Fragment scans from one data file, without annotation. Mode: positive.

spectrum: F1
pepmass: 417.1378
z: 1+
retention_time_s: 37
masses: [96.922,104.107,134.018,198.973,221.018,222.867,232.896,280.091,281.016,281.095,281.993,302.073,363.044,417.141]
heights: [11,9,5,13,15,5,2,100,5,11,2,5,3,3]

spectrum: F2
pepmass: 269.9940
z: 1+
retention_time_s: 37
masses: [134.018]
heights: [100]

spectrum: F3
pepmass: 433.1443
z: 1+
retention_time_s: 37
masses: [90.976,104.107,158.964,158.998,165.905,167.809,198.975,221.018,226.951,228.956,280.091,296.066,375.040,433.146]
heights: [5,18,5,6,5,5,7,10,7,19,100,14,36,8]

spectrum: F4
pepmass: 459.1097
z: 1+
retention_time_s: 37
masses: [104.106,112.896,138.042,152.898,209.037,221.018,280.091,323.025,351.898,391.010,443.070]
heights: [10,10,6,6,7,8,100,8,7,16,8]

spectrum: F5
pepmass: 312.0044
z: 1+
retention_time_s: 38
masses: [106.950,107.954,135.002,164.930,175.941,176.008,176.029,176.041,176.065,180.904,184.938,185.959,214.005,244.010]
heights: [16,7,18,49,9,100,67,18,69,7,6,7,13,22]

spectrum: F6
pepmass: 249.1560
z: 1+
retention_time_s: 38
masses: [112.895,118.086,122.924,132.076,180.904,191.040]
heights: [100,50,2,3,44,2]

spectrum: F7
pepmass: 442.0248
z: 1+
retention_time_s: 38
masses: [51.436,137.932,151.499,169.986,267.573,374.036]
heights: [2,2,2,2,3,100]

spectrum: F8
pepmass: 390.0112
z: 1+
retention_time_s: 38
masses: [65.936,85.070,98.961,104.075,174.142,180.904,390.010]
heights: [3,2,3,3,3,3,100]

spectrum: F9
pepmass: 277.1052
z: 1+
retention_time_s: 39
masses: [66.919,71.088,122.924,124.922,150.977,171.825,192.999,208.973,225.026,277.104]
heights: [3,3,17,25,7,4,8,6,5,100]

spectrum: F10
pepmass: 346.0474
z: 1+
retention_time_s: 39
masses: [84.904,219.929,304.874,346.046]
heights: [6,6,6,100]

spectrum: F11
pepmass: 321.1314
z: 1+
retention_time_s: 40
masses: [56.988,66.073,79.891,164.930,197.957,211.824,321.130]
heights: [8,10,8,11,11,10,100]

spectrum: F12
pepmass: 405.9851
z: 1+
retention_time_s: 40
masses: [136.038,252.852,357.320,405.983]
heights: [22,30,23,100]

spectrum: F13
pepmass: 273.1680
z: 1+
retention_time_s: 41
masses: [56.049,174.895,183.831,193.065,217.889,218.769,228.195,273.166]
heights: [1,4,1,2,1,1,2,100]

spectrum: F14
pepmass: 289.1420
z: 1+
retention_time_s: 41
masses: [50.378,82.706,117.618,129.343,140.741,199.853,211.447,226.180,289.141]
heights: [5,6,6,6,6,7,6,15,100]

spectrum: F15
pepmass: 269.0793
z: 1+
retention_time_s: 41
masses: [50.972,59.050,118.094,119.155,164.929,204.815,269.079]
heights: [48,51,62,57,77,56,100]

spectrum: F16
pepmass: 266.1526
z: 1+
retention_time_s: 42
masses: [53.032,115.075,123.073,123.878,266.150]
heights: [9,11,13,10,100]

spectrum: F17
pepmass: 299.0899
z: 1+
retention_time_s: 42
masses: [53.747,65.750,66.904,116.888,118.525,120.317,136.507,164.714,207.217]
heights: [69,80,73,87,100,97,88,91,97]

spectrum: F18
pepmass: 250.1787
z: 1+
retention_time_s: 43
masses: [56.889,57.034,59.049,157.120,250.177]
heights: [3,7,3,3,100]

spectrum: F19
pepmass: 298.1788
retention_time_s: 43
masses: [56.055,104.107,116.070,158.922,239.756,298.177]
heights: [27,100,81,35,35,57]

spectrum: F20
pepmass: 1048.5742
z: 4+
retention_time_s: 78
masses: [368.450,1358.262,1561.763,2597.956]
heights: [53,86,78,100]

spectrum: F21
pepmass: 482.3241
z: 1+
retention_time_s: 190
masses: [62.060,75.192,77.645,77.760,90.212,211.676,341.302]
heights: [21,13,15,14,14,16,100]

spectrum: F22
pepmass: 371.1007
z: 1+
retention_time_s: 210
masses: [91.057,167.914,269.209,285.009,331.221,355.068]
heights: [44,32,30,88,33,100]

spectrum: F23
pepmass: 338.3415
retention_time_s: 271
masses: [132.088,142.948,182.059,259.896,263.801,321.310,338.340]
heights: [10,100,10,13,10,12,46]

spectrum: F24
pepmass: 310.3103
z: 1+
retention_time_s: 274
masses: [82.596,94.747,191.505,275.271,310.308]
heights: [36,34,31,40,100]

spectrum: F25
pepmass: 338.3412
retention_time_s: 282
masses: [67.904,69.989,79.972,142.948,221.116,338.340]
heights: [6,6,7,100,8,45]

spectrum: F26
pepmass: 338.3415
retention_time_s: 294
masses: [83.086,91.862,142.948,174.883,338.340]
heights: [6,7,100,7,33]

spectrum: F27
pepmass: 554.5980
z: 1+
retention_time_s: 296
masses: [268.299,276.060,449.997,554.599]
heights: [100,13,12,30]

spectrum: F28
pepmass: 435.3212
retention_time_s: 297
masses: [67.919,109.906,230.174,366.015]
heights: [67,70,100,88]

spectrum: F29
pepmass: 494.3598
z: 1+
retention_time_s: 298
masses: [60.072,94.053,185.924,322.346,340.359,476.347,494.359]
heights: [39,44,59,100,59,62,94]

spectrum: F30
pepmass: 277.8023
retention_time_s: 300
masses: [110.062,117.068,140.174,232.129,274.743,277.802]
heights: [38,39,57,35,42,100]

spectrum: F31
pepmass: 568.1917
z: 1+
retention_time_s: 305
masses: [67.019,223.064,236.989,237.079,237.101,281.049,285.009,299.061,326.845,355.068,359.025,371.099,415.035,507.768]
heights: [13,35,18,63,16,18,20,65,16,100,17,47,29,19]

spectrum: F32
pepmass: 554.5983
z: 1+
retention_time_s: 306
masses: [123.879,268.299,287.304,554.593]
heights: [8,100,19,22]

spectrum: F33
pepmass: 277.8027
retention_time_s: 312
masses: [55.432,70.806,86.199,122.800,159.233,189.585,277.802]
heights: [28,28,29,30,28,31,100]

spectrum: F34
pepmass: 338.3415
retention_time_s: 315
masses: [83.086,99.984,127.932,141.016,142.948,168.210,234.073,338.341]
heights: [6,6,5,5,100,6,6,20]

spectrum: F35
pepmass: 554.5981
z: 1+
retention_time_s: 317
masses: [130.996,145.182,227.248,268.299,287.303,397.409,554.595]
heights: [10,11,13,100,23,11,26]

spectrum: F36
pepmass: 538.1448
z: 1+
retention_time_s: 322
masses: [152.976,223.063,281.050,294.036,297.085,299.061,503.108]
heights: [6,100,13,8,6,66,12]

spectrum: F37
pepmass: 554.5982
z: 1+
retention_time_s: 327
masses: [56.059,117.924,268.299,287.307,299.967,372.161,554.596]
heights: [10,11,100,14,15,13,29]

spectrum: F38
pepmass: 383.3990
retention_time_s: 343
masses: [96.800,106.708,119.978,134.309,197.180,213.462,217.496,242.544]
heights: [82,80,100,86,88,96,94,86]

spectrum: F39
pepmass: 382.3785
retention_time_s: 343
masses: [50.014,55.926,58.977,77.873,133.032,165.824,225.057,341.732]
heights: [72,62,63,86,100,85,98,93]

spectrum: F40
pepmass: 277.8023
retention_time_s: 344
masses: [61.085,258.741,273.288,277.803]
heights: [42,51,57,100]

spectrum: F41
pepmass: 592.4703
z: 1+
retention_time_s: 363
masses: [55.206,55.901,81.219,95.188,104.107,281.665,592.467]
heights: [6,8,7,8,100,8,76]

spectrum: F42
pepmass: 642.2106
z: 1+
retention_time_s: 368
masses: [65.059,77.072,88.981,90.948,99.927,108.055,180.797,237.079,285.009,309.015,355.069,371.102,467.246]
heights: [10,10,12,11,11,12,11,18,13,12,100,14,14]

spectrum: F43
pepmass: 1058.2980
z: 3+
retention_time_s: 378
masses: [261.024,365.024,402.415,500.662,870.888,989.865,1425.964,2099.043,2691.228]
heights: [57,67,56,68,75,76,77,90,100]

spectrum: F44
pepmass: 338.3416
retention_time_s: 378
masses: [68.971,109.101,111.938,142.948,261.932,290.752,303.306,338.341]
heights: [4,6,5,100,5,5,6,20]

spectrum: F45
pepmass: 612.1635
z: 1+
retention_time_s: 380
masses: [90.096,91.057,145.071,223.063,297.080,299.061,355.069,474.998]
heights: [25,64,25,47,52,100,80,37]

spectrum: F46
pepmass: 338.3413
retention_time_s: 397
masses: [71.086,106.123,142.948,338.340]
heights: [4,4,100,14]

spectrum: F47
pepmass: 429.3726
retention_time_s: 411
masses: [58.614,58.693,68.546,71.586,80.693,84.861,97.455,148.845,165.091,400.638,429.371]
heights: [11,11,12,15,14,15,16,14,65,21,100]

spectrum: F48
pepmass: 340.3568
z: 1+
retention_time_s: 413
masses: [58.401,76.135,84.139,119.609,147.878,196.656,340.356]
heights: [11,11,10,11,12,11,100]

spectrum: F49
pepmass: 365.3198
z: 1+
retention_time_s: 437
masses: [79.882,159.117,183.968,365.319]
heights: [7,12,9,100]

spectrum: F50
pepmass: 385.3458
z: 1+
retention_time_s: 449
masses: [54.483,64.619,72.430,74.672,78.507,83.645,97.065,102.553,121.288,123.401,133.801,172.150,385.343]
heights: [11,11,18,13,13,12,38,13,14,13,13,15,100]

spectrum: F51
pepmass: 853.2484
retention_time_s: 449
masses: [223.063,299.061,300.059,301.060,355.069,356.070,357.067,358.067,360.032,371.100,372.099,373.098,432.081,576.505]
heights: [27,31,27,22,77,93,100,73,27,38,36,28,31,77]

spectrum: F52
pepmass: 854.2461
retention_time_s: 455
masses: [74.799,83.410,101.211,106.770,164.289,179.414,192.357,213.898,355.070,357.069]
heights: [29,31,31,34,38,35,37,38,52,100]

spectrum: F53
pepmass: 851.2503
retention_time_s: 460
masses: [64.998,100.132,112.041,355.069,356.070,557.293,592.043,755.888]
heights: [27,31,30,39,100,49,39,39]

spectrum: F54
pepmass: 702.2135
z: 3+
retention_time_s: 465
masses: [174.684,434.273,475.002,493.452,544.810,560.754,858.750,1668.505]
heights: [26,47,100,38,43,44,40,68]

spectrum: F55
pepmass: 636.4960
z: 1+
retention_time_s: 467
masses: [62.997,90.008,104.107,123.148,129.022,184.073,276.101,611.755,636.490]
heights: [15,16,100,19,18,100,19,21,81]

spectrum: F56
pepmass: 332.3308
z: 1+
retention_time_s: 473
masses: [91.054,101.106,128.119,149.060,169.069,229.275,260.169,332.330]
heights: [7,6,6,31,6,5,5,100]

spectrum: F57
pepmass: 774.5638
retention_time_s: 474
masses: [104.107,184.073,290.823,382.864,496.338,522.352,589.517,774.555]
heights: [5,100,7,20,15,14,72,24]

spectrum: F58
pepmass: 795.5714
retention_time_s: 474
masses: [72.044,184.073,185.077,204.103,221.839,245.046,340.291,703.253]
heights: [7,100,11,8,8,8,9,11]

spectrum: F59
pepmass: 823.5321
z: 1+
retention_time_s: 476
masses: [94.922,188.867,421.953,542.489,666.486,725.551]
heights: [14,18,17,18,87,100]

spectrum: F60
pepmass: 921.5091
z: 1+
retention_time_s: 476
masses: [133.834,180.858,460.216,471.986,571.579,596.908,664.262,666.475,725.559]
heights: [15,17,14,15,18,16,21,34,100]

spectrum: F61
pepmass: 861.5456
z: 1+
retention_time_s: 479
masses: [72.073,229.014,288.122,313.270,601.515,700.514,838.791]
heights: [27,28,25,55,100,29,34]

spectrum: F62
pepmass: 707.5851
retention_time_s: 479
masses: [184.073,185.076,186.078]
heights: [100,17,3]

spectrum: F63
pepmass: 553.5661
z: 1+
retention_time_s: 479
masses: [109.067,116.956,252.267,319.994,340.320,553.565]
heights: [4,3,6,4,8,100]

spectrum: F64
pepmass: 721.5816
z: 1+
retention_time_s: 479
masses: [184.073,260.221,264.948,321.832,449.769,486.904,587.817,692.873]
heights: [100,3,4,4,3,3,3,4]

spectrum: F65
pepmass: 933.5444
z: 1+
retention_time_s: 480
masses: [283.019,445.411,447.364,933.536]
heights: [100,27,26,54]

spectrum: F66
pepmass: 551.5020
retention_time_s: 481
masses: [250.155,265.705,427.914,449.285,551.497]
heights: [42,37,44,44,100]

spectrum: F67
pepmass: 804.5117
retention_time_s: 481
masses: [84.055,111.066,129.916,158.051,184.073,239.977,439.961,470.548,706.531]
heights: [4,5,4,5,100,4,5,5,20]

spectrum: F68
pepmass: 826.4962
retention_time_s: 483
masses: [71.976,146.982,304.838,435.832,464.315,474.697,545.455,632.847,669.442,728.513]
heights: [24,22,26,26,23,29,30,26,30,100]

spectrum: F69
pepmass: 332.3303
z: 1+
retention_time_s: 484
masses: [61.927,77.107,149.059,203.127,246.055,329.142,332.330]
heights: [6,5,42,10,7,8,100]

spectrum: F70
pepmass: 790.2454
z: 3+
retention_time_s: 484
masses: [184.073,237.078,299.061,355.068,359.029,371.101,429.088,445.121,503.106,832.305,1175.023,1353.130,1371.072,1729.198]
heights: [100,27,31,55,19,36,25,22,10,9,9,11,10,10]

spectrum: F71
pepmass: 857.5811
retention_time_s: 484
masses: [78.892,414.348,578.518,579.521,580.527,828.616]
heights: [12,12,56,52,100,15]

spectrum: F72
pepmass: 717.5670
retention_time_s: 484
masses: [130.089,184.073,264.268,265.271,519.492,537.503,699.547]
heights: [11,100,51,39,42,29,15]

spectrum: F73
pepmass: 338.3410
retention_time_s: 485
masses: [57.070,58.020,66.903,142.948,338.341]
heights: [15,11,10,100,27]

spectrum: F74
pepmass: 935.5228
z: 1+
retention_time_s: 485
masses: [70.040,97.768,101.579,115.730,124.190,128.519,139.745,195.179,302.487,577.520]
heights: [16,15,17,15,18,17,16,15,21,100]

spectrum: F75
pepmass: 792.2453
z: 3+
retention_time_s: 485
masses: [184.073,294.492,299.061,339.288,355.065,356.071,357.067,371.102,372.102,431.082,445.119,505.111,739.526,800.267]
heights: [30,10,15,100,19,10,24,11,10,22,10,15,20,11]

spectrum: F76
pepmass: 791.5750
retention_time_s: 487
masses: [71.004,76.017,137.965,184.073,185.076,355.070,414.397,440.038]
heights: [6,6,6,100,10,9,9,9]

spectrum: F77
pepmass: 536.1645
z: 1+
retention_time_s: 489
masses: [60.908,64.037,112.955,149.045,167.055,204.835,239.096,281.050,299.061,333.197,359.029,415.033,503.106]
heights: [5,5,7,16,14,8,9,15,100,8,13,37,14]

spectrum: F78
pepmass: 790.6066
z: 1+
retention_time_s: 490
masses: [63.007,106.057,162.816,184.073,218.105,732.545]
heights: [4,4,4,100,5,16]

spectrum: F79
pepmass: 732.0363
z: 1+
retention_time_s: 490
masses: [184.073]
heights: [100]

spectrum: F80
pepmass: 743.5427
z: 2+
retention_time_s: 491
masses: [146.982,184.073,185.076,451.466,571.462,607.477,695.457,732.549,733.559,754.531,755.531,885.089,1229.645,1267.330]
heights: [11,100,5,4,15,4,20,28,9,50,11,4,6,5]

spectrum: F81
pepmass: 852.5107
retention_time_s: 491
masses: [146.981,388.021,571.461,650.278,695.458,754.535]
heights: [30,24,24,25,56,100]

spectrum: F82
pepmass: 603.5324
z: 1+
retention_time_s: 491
masses: [56.542,60.487,64.917,65.793,66.794,96.058,108.736,159.643,603.531]
heights: [45,53,41,43,49,53,47,53,100]

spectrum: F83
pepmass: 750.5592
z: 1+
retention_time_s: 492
masses: [57.038,68.972,81.089,184.073,261.819,301.955,402.009,549.834,719.073,750.558]
heights: [5,6,8,100,8,7,8,8,8,17]

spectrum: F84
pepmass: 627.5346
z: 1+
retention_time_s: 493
masses: [71.907,75.931,235.991,341.300,368.845,465.220,627.528]
heights: [72,72,76,89,90,100,99]

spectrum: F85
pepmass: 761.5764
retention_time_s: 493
masses: [101.029,103.026,184.073,185.077,186.077,695.481]
heights: [3,4,100,33,20,4]

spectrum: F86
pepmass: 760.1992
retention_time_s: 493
masses: [184.073,185.076,186.077,355.068]
heights: [100,23,11,5]

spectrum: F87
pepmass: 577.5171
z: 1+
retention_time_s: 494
masses: [57.235,63.852,76.017,87.604,91.295,256.531,446.764,577.513]
heights: [35,37,40,48,67,53,55,100]

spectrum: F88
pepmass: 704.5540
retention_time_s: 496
masses: [184.073,185.076,704.552]
heights: [100,5,6]

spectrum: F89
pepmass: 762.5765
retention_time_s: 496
masses: [71.086,83.085,95.086,184.073,185.077,186.077,577.518]
heights: [3,3,3,10,3,4,100]

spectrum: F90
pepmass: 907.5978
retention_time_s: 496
masses: [269.319,406.251,512.231,577.849,608.056,628.535,629.537,630.537,766.145,786.949]
heights: [20,21,27,24,20,47,32,100,22,22]

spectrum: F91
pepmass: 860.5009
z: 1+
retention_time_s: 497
masses: [196.163,223.074,426.511,577.518]
heights: [9,9,10,100]

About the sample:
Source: Homo sapiens
Acquired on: Thermo Q Exactive Orbitrap
Sample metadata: strain: CWR22res; genotype: THEM6 overexpression; material: prostate cancer cells; extract: butanol-methanol 1:1; chromatography: Reversed phase; Acquity CSH C18 (100 x 2.1mm, 1.7um); condition: CWR22res_T6_OE
Title: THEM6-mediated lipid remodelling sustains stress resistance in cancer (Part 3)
